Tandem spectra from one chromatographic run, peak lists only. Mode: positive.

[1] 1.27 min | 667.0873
    142.017 89
    208.968 53
    227.923 77
    228.119 73
    245.935 62
    287.946 55
    290.933 61
    333.956 88
    391.984 67
    430.179 76
    465.170 86
    540.001 78
    557.971 91
    621.983 115
    622.029 999
    622.150 73
    623.032 285
    624.961 56

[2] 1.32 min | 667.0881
    249.065 95
    258.970 77
    289.942 101
    392.060 74
    393.977 72
    394.979 66
    413.971 60
    415.056 67
    458.953 98
    468.012 80
    520.007 59
    539.997 142
    554.867 64
    621.946 61
    622.026 999
    622.176 67
    623.045 325
    624.021 75

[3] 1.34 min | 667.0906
    186.964 73
    205.092 63
    206.137 47
    267.935 143
    272.937 57
    363.007 68
    373.961 46
    413.984 47
    451.266 42
    462.167 56
    462.906 52
    475.998 67
    557.958 68
    622.025 999
    623.030 126
    623.090 65
    655.428 58
    663.455 60

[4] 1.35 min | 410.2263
    102.053 277
    159.095 238
    169.017 207
    170.115 207
    188.067 999
    189.072 341
    204.032 137
    205.098 300
    206.101 199
    206.139 697
    207.143 137
    228.116 277
    239.103 104
    278.958 134
    289.163 118
    375.220 207

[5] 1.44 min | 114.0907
    114.093 999

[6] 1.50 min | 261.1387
    130.055 129
    132.096 155
    133.106 147
    245.092 241
    261.136 999

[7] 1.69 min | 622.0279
    245.975 32
    251.922 41
    267.940 42
    289.943 47
    300.996 36
    310.931 38
    311.941 31
    330.964 48
    349.959 32
    351.955 36
    373.960 30
    393.978 30
    413.923 40
    475.993 50
    477.996 34
    540.000 107
    558.043 31
    622.029 999

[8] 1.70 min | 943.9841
    228.123 331
    350.898 85
    400.137 107
    573.869 119
    595.903 45
    600.646 74
    638.809 72
    640.566 177
    670.119 116
    760.792 81
    776.818 45
    820.055 87
    906.220 128
    941.198 112
    943.986 999

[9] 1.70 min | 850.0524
    208.102 104
    228.121 110
    229.159 106
    233.920 85
    276.965 73
    369.978 70
    441.991 77
    451.947 75
    553.897 89
    570.508 109
    604.798 75
    675.974 220
    694.002 70
    695.991 93
    700.141 142
    807.997 999
    809.009 227
    850.065 222

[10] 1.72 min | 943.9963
    203.048 48
    228.124 111
    414.960 50
    448.907 101
    539.568 159
    572.730 80
    626.897 64
    677.982 71
    750.922 75
    874.353 37
    943.986 999

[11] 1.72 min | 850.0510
    213.998 102
    222.881 84
    226.106 141
    230.932 92
    237.970 114
    245.937 101
    320.920 98
    329.967 95
    340.928 90
    411.935 101
    472.963 116
    607.972 88
    675.972 128
    747.049 92
    771.760 96
    808.002 999
    809.024 236
    850.047 317

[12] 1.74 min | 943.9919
    229.126 126
    463.811 119
    501.216 131
    510.033 167
    545.925 99
    639.852 99
    718.932 121
    750.664 213
    761.795 90
    829.317 138
    837.224 342
    900.127 39
    907.742 97
    921.427 92
    933.022 90
    941.428 78
    943.985 999

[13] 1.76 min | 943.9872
    228.133 99
    617.175 162
    633.185 99
    693.565 88
    711.948 93
    836.456 141
    898.798 78
    920.417 187
    922.984 122
    928.831 198
    930.346 154
    944.000 999

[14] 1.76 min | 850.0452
    186.034 110
    226.105 111
    228.124 224
    359.950 98
    414.223 94
    452.960 111
    563.941 89
    583.997 85
    614.058 90
    618.027 64
    665.046 78
    675.974 180
    695.930 103
    744.888 82
    807.779 98
    808.015 999
    809.002 141
    850.049 243

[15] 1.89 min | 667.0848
    227.932 94
    245.938 78
    378.127 141
    395.910 87
    413.984 91
    521.079 73
    523.263 87
    525.920 74
    539.997 100
    566.698 104
    589.897 75
    622.030 999
    622.479 70
    623.022 102
    623.142 156
    623.910 112
    640.748 144
    664.304 73

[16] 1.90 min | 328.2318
    106.053 113
    133.086 195
    136.080 90
    160.097 143
    170.095 99
    184.128 91
    218.095 113
    229.119 118
    232.950 122
    247.134 90
    248.112 87
    265.174 104
    283.177 999
    286.036 124
    310.136 97
    310.332 88
    319.880 95
    328.234 666

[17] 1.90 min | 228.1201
    100.109 294
    109.102 113
    186.963 499
    205.981 91
    209.119 96
    209.217 104
    228.119 999

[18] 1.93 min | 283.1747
    85.098 36
    129.127 66
    134.092 150
    135.962 160
    177.098 141
    177.121 154
    178.112 178
    265.125 160
    265.250 133
    283.170 999

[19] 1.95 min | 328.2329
    106.050 30
    133.085 59
    177.106 30
    211.030 27
    215.070 30
    217.099 39
    247.116 41
    253.193 26
    264.146 39
    277.101 40
    282.198 36
    283.175 999
    283.253 36
    284.178 80
    308.178 35
    310.185 49
    326.269 42
    328.232 657

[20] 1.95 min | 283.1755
    87.046 232
    89.057 578
    107.074 324
    127.149 220
    133.088 999
    134.093 283
    152.059 361
    154.137 91
    175.092 295
    177.111 280
    195.088 261
    218.076 239
    221.150 424
    223.147 317
    239.149 245
    240.163 289
    257.179 236
    265.156 229

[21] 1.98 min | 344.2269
    141.073 383
    175.096 274
    177.161 362
    199.048 290
    204.075 399
    213.087 322
    220.118 258
    228.140 201
    243.147 286
    263.151 999
    297.152 818
    298.152 310
    299.160 230
    302.076 234
    304.934 362
    326.205 286
    326.290 113
    342.208 616

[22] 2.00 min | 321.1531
    114.062 530
    148.021 286
    156.075 225
    166.067 475
    185.085 408
    205.095 268
    239.142 445
    259.113 365
    259.233 548
    261.062 396
    269.096 262
    291.204 481
    303.138 877
    303.167 536
    303.228 390
    304.157 390
    319.143 999
    319.235 365

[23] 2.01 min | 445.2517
    102.053 177
    167.078 92
    217.150 127
    224.127 116
    228.121 999
    240.115 395
    241.144 111
    249.121 161
    271.945 122
    318.007 100
    329.180 80
    346.057 76
    354.009 130
    391.160 102
    394.239 97
    395.049 83
    415.813 162
    443.131 140

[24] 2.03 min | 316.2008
    133.087 302
    152.067 449
    173.076 311
    175.098 999
    177.098 277
    182.050 323
    191.092 793
    216.124 260
    217.138 340
    246.072 504
    263.156 323
    263.189 256
    280.143 243
    281.163 243
    297.109 315
    297.186 323
    298.163 365
    314.183 445

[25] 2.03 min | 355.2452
    91.058 198
    116.073 195
    138.093 145
    187.079 172
    204.123 142
    210.990 152
    231.030 102
    240.128 70
    282.194 380
    291.805 32
    292.175 238
    310.189 999
    310.278 40
    311.201 191
    335.176 107
    341.180 107

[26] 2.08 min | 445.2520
    133.085 128
    199.121 178
    202.131 120
    228.096 140
    228.122 999
    229.130 133
    234.048 158
    240.123 386
    245.183 128
    253.166 131
    256.120 130
    257.111 150
    276.083 116
    283.178 219
    294.143 155
    405.188 131
    426.244 145
    443.235 191

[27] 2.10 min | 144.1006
    98.071 250
    125.070 117
    126.063 169
    127.041 181
    144.104 999

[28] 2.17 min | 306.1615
    112.086 331
    125.131 683
    146.061 654
    185.123 528
    193.085 352
    230.114 612
    260.246 408
    264.017 120
    275.035 302
    290.072 485
    304.208 197
    306.159 999

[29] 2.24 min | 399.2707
    136.089 151
    140.006 141
    160.098 142
    204.119 100
    233.066 122
    264.185 93
    273.074 122
    289.170 98
    292.169 277
    310.218 118
    327.361 93
    336.198 210
    353.166 125
    354.208 999
    355.216 339
    357.218 89
    364.715 145
    381.157 149

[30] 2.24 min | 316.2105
    86.095 94
    102.087 131
    159.113 79
    159.127 104
    170.083 78
    170.117 78
    172.061 47
    187.104 164
    188.118 117
    201.115 25
    284.118 31
    298.177 55
    299.134 78
    299.159 190
    314.158 27
    314.206 81
    314.231 35
    316.210 999

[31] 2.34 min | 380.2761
    181.096 123
    187.145 282
    187.167 139
    188.124 112
    197.128 97
    205.155 626
    206.156 101
    223.116 105
    280.128 69
    287.155 75
    317.202 292
    318.208 81
    335.181 76
    335.221 999
    337.243 127
    345.083 97
    363.308 73
    378.185 78

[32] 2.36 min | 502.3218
    81.034 104
    113.057 48
    115.054 60
    131.079 55
    133.063 75
    136.042 44
    141.091 49
    176.125 53
    183.118 80
    207.130 51
    219.136 64
    244.169 47
    257.105 47
    270.132 52
    308.207 96
    357.237 45
    457.269 62
    502.321 999

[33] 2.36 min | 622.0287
    93.072 72
    97.066 49
    131.086 57
    137.062 63
    149.096 79
    167.107 74
    169.095 50
    193.124 86
    217.123 91
    218.103 66
    219.150 50
    263.165 71
    273.154 72
    274.942 61
    287.168 55
    446.250 62
    540.002 100
    622.033 999

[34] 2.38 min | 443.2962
    116.075 75
    127.060 76
    160.097 151
    161.098 59
    176.124 73
    204.124 261
    237.092 57
    248.150 381
    288.128 61
    292.178 94
    327.320 63
    380.220 88
    398.239 999
    399.243 153
    400.245 111
    428.253 98
    429.210 62
    441.177 69

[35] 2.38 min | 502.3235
    101.055 321
    137.065 347
    151.111 299
    167.104 280
    171.069 363
    175.110 293
    178.149 280
    245.202 315
    264.175 286
    270.124 455
    271.149 305
    285.159 328
    297.195 328
    323.183 299
    375.221 305
    419.463 477
    440.279 334
    502.324 999

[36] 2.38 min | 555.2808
    95.051 184
    97.054 197
    105.074 212
    125.059 280
    125.097 224
    152.077 239
    167.107 269
    185.135 260
    229.160 214
    270.125 173
    277.171 209
    285.120 193
    285.873 214
    311.663 191
    371.210 271
    444.544 224
    458.296 999
    553.269 227

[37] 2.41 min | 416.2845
    89.056 14
    116.072 20
    133.087 50
    177.112 49
    198.988 16
    221.139 27
    248.148 41
    265.161 23
    292.177 13
    327.194 14
    328.204 14
    371.227 450
    372.233 57
    398.235 48
    399.253 18
    401.240 20
    414.204 16
    416.287 999

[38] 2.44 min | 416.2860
    133.085 112
    134.090 12
    177.113 41
    178.114 18
    209.106 14
    245.046 15
    281.105 12
    290.100 12
    348.069 13
    370.251 20
    371.229 464
    371.291 16
    372.233 87
    373.226 22
    396.196 20
    398.240 34
    399.243 12
    416.286 999

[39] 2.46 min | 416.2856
    89.063 6
    133.087 74
    133.995 6
    134.087 8
    157.088 6
    177.112 27
    204.116 7
    220.141 8
    239.156 7
    265.168 7
    283.173 7
    370.239 7
    371.229 442
    372.230 96
    373.245 9
    398.241 17
    414.503 6
    416.285 999

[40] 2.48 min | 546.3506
    107.089 166
    117.067 181
    129.108 188
    202.146 144
    214.867 188
    227.177 150
    235.117 152
    352.237 150
    395.220 134
    399.186 181
    405.706 169
    435.934 152
    458.712 140
    501.293 134
    516.213 132
    523.279 159
    544.062 162
    546.348 999

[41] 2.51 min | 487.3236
    154.083 86
    160.094 94
    204.125 221
    220.169 122
    228.123 145
    235.131 80
    248.149 420
    292.180 311
    293.172 93
    330.884 81
    336.205 128
    394.092 93
    414.267 228
    424.263 182
    428.243 85
    442.262 999
    443.269 266
    472.279 332

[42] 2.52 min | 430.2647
    139.074 379
    166.051 293
    184.078 362
    206.132 279
    210.107 272
    226.100 441
    228.122 531
    229.168 365
    282.109 355
    366.228 269
    385.210 523
    410.198 355
    412.249 999
    415.261 279
    423.970 300
    428.203 279
    428.255 338
    430.263 968

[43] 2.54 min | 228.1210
    83.085 120
    125.961 91
    134.066 114
    183.067 138
    205.087 151
    228.120 999

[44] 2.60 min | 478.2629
    136.072 688
    169.051 563
    188.073 509
    217.102 615
    224.154 390
    248.139 516
    251.104 543
    277.121 999
    290.100 443
    342.720 576
    413.198 622
    420.223 648
    432.243 483
    436.149 397
    462.136 490
    476.227 417
    476.267 516
    476.312 456

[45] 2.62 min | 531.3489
    161.101 78
    204.127 192
    248.148 144
    249.156 76
    264.172 93
    292.175 235
    336.204 278
    366.216 91
    380.229 93
    403.193 69
    455.279 85
    458.298 132
    468.279 69
    486.290 999
    487.297 340
    492.247 71
    516.299 249
    517.300 66

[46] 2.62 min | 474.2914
    133.085 77
    144.109 45
    171.076 54
    205.098 51
    211.057 51
    228.123 70
    230.152 54
    262.172 60
    271.117 370
    272.129 79
    341.187 51
    372.136 70
    380.103 47
    429.243 70
    456.272 108
    457.281 54
    471.311 59
    474.288 999

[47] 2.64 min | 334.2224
    95.050 200
    155.077 181
    175.070 159
    176.071 152
    185.098 169
    193.160 159
    198.062 202
    205.161 171
    206.099 260
    212.133 207
    213.050 238
    215.127 912
    238.150 176
    244.091 171
    270.169 219
    289.121 159
    331.900 142
    334.224 999

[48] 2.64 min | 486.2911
    101.069 320
    133.096 367
    141.050 386
    163.060 293
    189.130 332
    248.153 308
    250.162 394
    265.057 340
    279.101 332
    281.131 457
    283.149 351
    292.198 441
    312.155 308
    394.195 441
    422.176 375
    465.480 382
    466.270 336
    486.294 999

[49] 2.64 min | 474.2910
    89.062 106
    133.087 96
    134.093 47
    177.111 156
    210.175 47
    221.134 63
    228.112 79
    229.158 62
    240.131 54
    268.116 73
    271.115 442
    272.113 76
    456.288 92
    459.281 999
    460.287 147
    470.271 49
    472.314 69
    474.296 112

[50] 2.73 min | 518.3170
    133.090 115
    147.077 125
    174.084 171
    177.113 122
    221.147 106
    235.119 120
    305.156 133
    315.147 134
    349.057 162
    354.134 121
    428.055 108
    458.235 106
    500.257 109
    500.304 146
    501.288 141
    502.281 106
    508.248 144
    518.320 999

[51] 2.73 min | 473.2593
    103.039 999
    191.094 197
    201.128 210
    254.139 248
    256.128 200
    265.159 309
    271.187 210
    279.129 229
    339.208 341
    356.106 261
    366.189 197
    371.228 216
    392.824 202
    410.175 205
    429.271 306
    439.185 200
    459.279 562
    473.265 887

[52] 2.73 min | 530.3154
    115.049 572
    123.077 397
    187.120 500
    204.118 917
    207.060 546
    243.133 726
    253.132 906
    273.126 479
    292.166 839
    293.172 438
    325.160 433
    336.202 999
    337.214 469
    429.220 438
    438.205 602
    456.272 427
    512.239 412
    527.315 556

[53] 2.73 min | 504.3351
    133.059 205
    133.087 614
    177.115 230
    191.093 241
    214.188 227
    228.118 196
    284.179 246
    338.108 357
    342.660 221
    412.148 224
    415.260 213
    431.230 241
    437.334 252
    459.278 368
    487.236 451
    488.256 208
    502.312 368
    504.342 999

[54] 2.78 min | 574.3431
    204.124 141
    220.155 49
    248.147 111
    249.153 39
    292.174 353
    308.205 68
    336.201 229
    337.208 99
    380.231 153
    381.225 35
    424.248 74
    425.252 57
    468.275 83
    530.324 77
    531.319 43
    546.347 69
    556.321 43
    574.341 999

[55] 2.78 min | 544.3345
    169.081 362
    221.136 417
    237.109 283
    262.169 519
    311.143 291
    350.227 656
    350.991 288
    438.259 409
    459.142 335
    470.903 288
    499.003 329
    501.486 277
    503.303 288
    530.330 653
    540.977 285
    541.266 999
    542.255 299
    544.336 332

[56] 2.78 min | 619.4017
    204.124 70
    219.114 38
    248.149 210
    292.177 113
    293.177 102
    336.198 73
    380.228 159
    393.962 37
    410.230 47
    424.254 117
    540.006 39
    546.338 92
    555.536 36
    574.343 999
    575.344 263
    576.363 67
    604.347 132
    619.401 38

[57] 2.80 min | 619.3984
    155.115 161
    176.095 252
    193.098 172
    248.152 163
    250.917 181
    292.175 480
    336.204 756
    380.227 294
    393.977 234
    424.270 347
    477.985 280
    538.034 179
    540.001 446
    546.294 172
    574.348 999
    575.355 174
    576.346 206
    619.389 252

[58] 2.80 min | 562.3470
    86.061 60
    103.039 83
    129.099 53
    130.107 51
    133.083 101
    171.104 55
    188.155 75
    189.122 56
    355.195 50
    405.729 51
    427.255 60
    447.204 48
    517.282 130
    543.304 71
    544.296 57
    554.952 55
    558.531 55
    562.339 999

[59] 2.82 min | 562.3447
    89.065 133
    133.088 654
    238.103 147
    336.161 146
    358.162 121
    371.093 114
    421.212 137
    452.170 194
    464.661 120
    495.281 117
    543.329 121
    544.327 392
    545.342 171
    547.289 118
    547.339 666
    560.078 150
    560.316 137
    562.342 999

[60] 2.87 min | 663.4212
    159.076 170
    248.150 245
    336.203 286
    337.003 168
    366.185 164
    380.228 225
    399.132 190
    417.673 180
    425.258 237
    524.044 203
    536.241 190
    611.303 261
    618.363 999
    619.412 276
    622.026 253
    623.772 274
    627.889 302
    660.814 207

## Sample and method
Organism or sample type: Homo sapiens
Acquired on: maXis
Preparation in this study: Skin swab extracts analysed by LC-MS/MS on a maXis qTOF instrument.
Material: skin swab extract
Study: skin swabs
Tags: skin swabs, lesions
MassIVE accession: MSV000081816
